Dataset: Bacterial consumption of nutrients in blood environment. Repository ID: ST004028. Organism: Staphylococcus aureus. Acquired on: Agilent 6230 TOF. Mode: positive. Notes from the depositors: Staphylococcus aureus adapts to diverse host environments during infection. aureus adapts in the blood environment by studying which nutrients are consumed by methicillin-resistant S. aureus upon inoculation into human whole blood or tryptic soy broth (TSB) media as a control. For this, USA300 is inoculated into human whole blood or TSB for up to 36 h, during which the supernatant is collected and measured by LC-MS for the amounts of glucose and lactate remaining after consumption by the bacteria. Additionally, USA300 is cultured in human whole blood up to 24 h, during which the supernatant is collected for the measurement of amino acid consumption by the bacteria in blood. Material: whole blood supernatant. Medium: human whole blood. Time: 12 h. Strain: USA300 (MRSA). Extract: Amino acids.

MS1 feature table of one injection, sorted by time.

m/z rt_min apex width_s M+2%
176.015 7.92 3.0e4 22 -
823.220 7.95 1.1e4 257 -
181.107 8.07 1.8e4 216 -
230.154 8.07 7.2e3 14 -
217.119 8.09 1.3e4 24 -
886.760 8.09 7.9e3 94 -
413.327 8.09 6.8e3 11 -
295.214 8.14 9.1e3 218 -
215.969 8.15 1.3e4 124 -
98.058 8.19 1.9e4 42 -
182.142 8.19 1.2e4 31 -
517.252 8.19 1.1e4 132 -
397.227 8.19 8.3e3 186 -
541.250 8.20 7.5e3 45 -
462.867 8.22 1.7e4 113 -
204.130 8.22 9.9e3 18 -
114.033 8.24 1.4e4 42 -
204.128 8.24 1.0e4 30 -
682.801 8.27 6.9e3 99 -
394.880 8.30 1.9e4 105 -
429.314 8.30 1.4e4 44 -
108.950 8.30 1.2e4 114 -
750.787 8.32 8.1e3 95 -
769.155 8.35 8.6e3 269 -
124.072 8.37 2.4e4 187 -
391.087 8.37 8.4e3 148 -
416.052 8.37 8.1e3 207 -
188.207 8.38 1.4e4 15 -
614.815 8.38 8.1e3 94 -
447.146 8.40 1.9e4 174 -
701.412 8.40 8.4e3 101 -
217.110 8.42 1.5e4 48 -
555.375 8.42 1.2e4 97 -
424.291 8.42 8.9e3 118 -
149.979 8.42 8.4e3 178 -
232.984 8.42 7.5e3 128 -
329.239 8.43 1.1e4 15 -
202.189 8.43 1.1e4 16 -
825.219 8.43 9.6e3 257 -
149.981 8.43 8.1e3 12 -
273.168 8.47 6.7e3 22 -
329.233 8.50 1.1e4 32 -
322.195 8.50 6.8e3 15 -
293.167 8.50 6.8e3 13 -
575.495 8.52 2.6e4 148 -
458.384 8.52 8.4e3 132 -
326.893 8.53 2.1e4 110 -
405.114 8.53 1.8e4 115 -
233.087 8.53 9.3e3 15 -
111.044 8.55 1.2e4 211 -
482.281 8.57 7.6e3 150 -
360.984 8.58 7.1e3 202 -
147.080 8.60 1.4e4 48 -
429.310 8.62 1.2e4 21 -
541.256 8.62 7.1e3 33 -
440.222 8.62 6.8e3 293 -
517.258 8.63 8.1e3 9 -
576.499 8.67 1.1e4 141 -
182.142 8.68 1.1e4 18 -
265.171 8.68 8.8e3 11 -
429.312 8.70 1.2e4 22 -
176.106 8.73 1.2e4 13 -
176.142 8.73 6.8e3 20 -
228.154 8.77 7.8e3 32 -
62.062 8.80 3.1e4 28 -
167.103 8.80 6.9e3 27 -
391.215 8.82 3.7e4 14 15
197.119 8.83 2.6e4 214 -
177.140 8.83 1.4e4 13 -
158.045 8.83 7.7e3 14 -
108.955 8.85 1.2e4 12 -
269.112 8.85 8.0e3 12 -
124.078 8.87 2.5e4 38 -
88.078 8.88 2.5e4 41 -
551.311 8.88 1.3e4 12 -
158.157 8.88 1.0e4 54 -
265.173 8.88 7.8e3 8 -
517.318 8.90 3.0e4 12 -
559.296 8.90 1.4e4 13 -
509.325 8.90 1.4e4 13 -
217.114 8.90 1.2e4 12 -
767.158 8.90 9.7e3 266 -
110.065 8.90 8.4e3 21 -
518.330 8.90 8.3e3 18 -
217.014 8.90 6.9e3 10 -
143.124 8.90 6.7e3 12 -
517.313 8.92 3.0e4 15 -
559.293 8.92 1.4e4 16 -
476.331 8.92 1.2e4 16 -
464.342 8.92 1.2e4 14 -
593.296 8.92 7.0e3 10 -
144.985 8.93 2.0e4 57 -
526.304 8.93 1.2e4 20 -
83.060 8.93 9.8e3 32 -
265.168 8.93 8.8e3 18 -
129.105 8.93 8.4e3 37 -
551.808 8.93 7.3e3 12 -
171.193 8.95 3.9e4 12 -
417.046 8.95 2.2e4 209 -
262.190 8.95 1.3e4 12 -
478.842 8.95 1.3e4 71 -
215.973 8.95 1.1e4 32 -
635.417 8.95 7.6e3 238 -
194.123 8.97 2.4e4 43 -
84.083 8.97 2.1e4 49 -
75.046 8.97 1.2e4 43 -
358.986 8.97 1.0e4 222 -
546.828 8.97 9.4e3 91 -
182.139 8.97 9.0e3 21 -
472.327 8.97 7.7e3 19 -
493.311 8.97 7.2e3 16 -
321.141 8.97 6.7e3 7 -
471.111 8.98 3.1e4 267 -
116.120 8.98 1.3e4 18 -
228.157 8.98 9.1e3 32 -
485.276 9.02 1.2e4 35 -
120.106 9.02 1.0e4 99 -
397.231 9.02 8.3e3 43 -
490.227 9.02 7.2e3 98 -
410.856 9.03 1.4e4 102 -
482.295 9.03 8.8e3 8 -
258.906 9.07 3.4e4 143 -
131.120 9.07 2.8e4 46 -
202.188 9.07 2.0e4 16 -
233.084 9.07 1.5e4 60 -
562.803 9.07 9.0e3 53 -
646.762 9.07 7.3e3 56 -
520.349 9.07 6.6e3 7 -
342.870 9.08 1.9e4 65 -
494.817 9.08 1.2e4 60 -
230.167 9.08 1.1e4 16 -
266.163 9.08 7.3e3 29 -
113.002 9.12 8.4e3 58 -
482.288 9.12 7.7e3 44 -
369.250 9.12 7.6e3 34 -
322.194 9.12 7.5e3 28 -
397.234 9.12 7.2e3 11 -
490.234 9.12 7.1e3 9 -
459.318 9.13 2.0e4 142 -
267.119 9.13 8.7e3 31 -
231.111 9.13 7.8e3 16 -
276.881 9.17 9.4e3 52 -
526.780 9.18 6.9e3 6 -
274.883 9.20 3.9e4 43 -
358.845 9.20 1.6e4 50 -
426.831 9.20 1.5e4 53 -
578.778 9.20 9.6e3 53 -
292.130 9.20 9.2e3 41 -
429.298 9.20 9.0e3 17 -
504.340 9.20 7.2e3 177 -
208.893 9.23 9.5e3 46 -
662.736 9.23 8.0e3 48 -
484.262 9.25 3.7e4 22 -
256.178 9.25 1.7e4 57 -
567.288 9.25 1.5e4 16 -
547.368 9.25 1.3e4 219 28
601.270 9.25 7.4e3 41 -
525.294 9.27 3.8e4 12 -
206.884 9.27 3.6e4 15 -
258.898 9.27 2.7e4 15 -
533.783 9.27 2.6e4 12 -
567.279 9.27 1.5e4 12 -
503.335 9.27 1.5e4 15 -
475.325 9.27 1.3e4 13 -
326.886 9.27 1.1e4 15 -
484.812 9.27 1.1e4 12 -
473.326 9.27 9.5e3 15 -
567.777 9.27 9.0e3 12 -
445.292 9.27 8.4e3 15 -
321.135 9.27 8.1e3 15 -
525.303 9.28 4.0e4 14 -
517.315 9.28 1.3e4 10 -
510.792 9.28 1.1e4 48 -
113.005 9.28 1.0e4 59 -
575.271 9.28 8.2e3 14 -
472.833 9.28 8.1e3 13 -
464.344 9.28 7.3e3 14 -
124.929 9.30 4.0e4 47 -
290.857 9.30 1.9e4 41 -
163.959 9.30 1.0e4 48 -
142.121 9.30 7.6e3 41 -
124.918 9.32 4.1e4 15 -
162.074 9.32 3.7e4 15 -
368.240 9.32 3.0e4 15 -
471.105 9.32 2.8e4 15 -
160.130 9.32 1.8e4 15 -
489.210 9.32 1.7e4 15 -
472.324 9.32 1.5e4 13 -
90.087 9.32 1.3e4 15 -
328.284 9.32 1.3e4 15 -
152.066 9.32 1.2e4 15 -
311.126 9.32 1.0e4 15 -
120.101 9.32 1.0e4 15 -
350.325 9.32 9.7e3 15 -
269.099 9.32 9.3e3 15 -
158.150 9.32 9.1e3 15 -
575.264 9.32 8.7e3 12 -
526.786 9.32 8.5e3 7 -
578.770 9.32 8.1e3 15 -
385.279 9.32 8.1e3 15 -
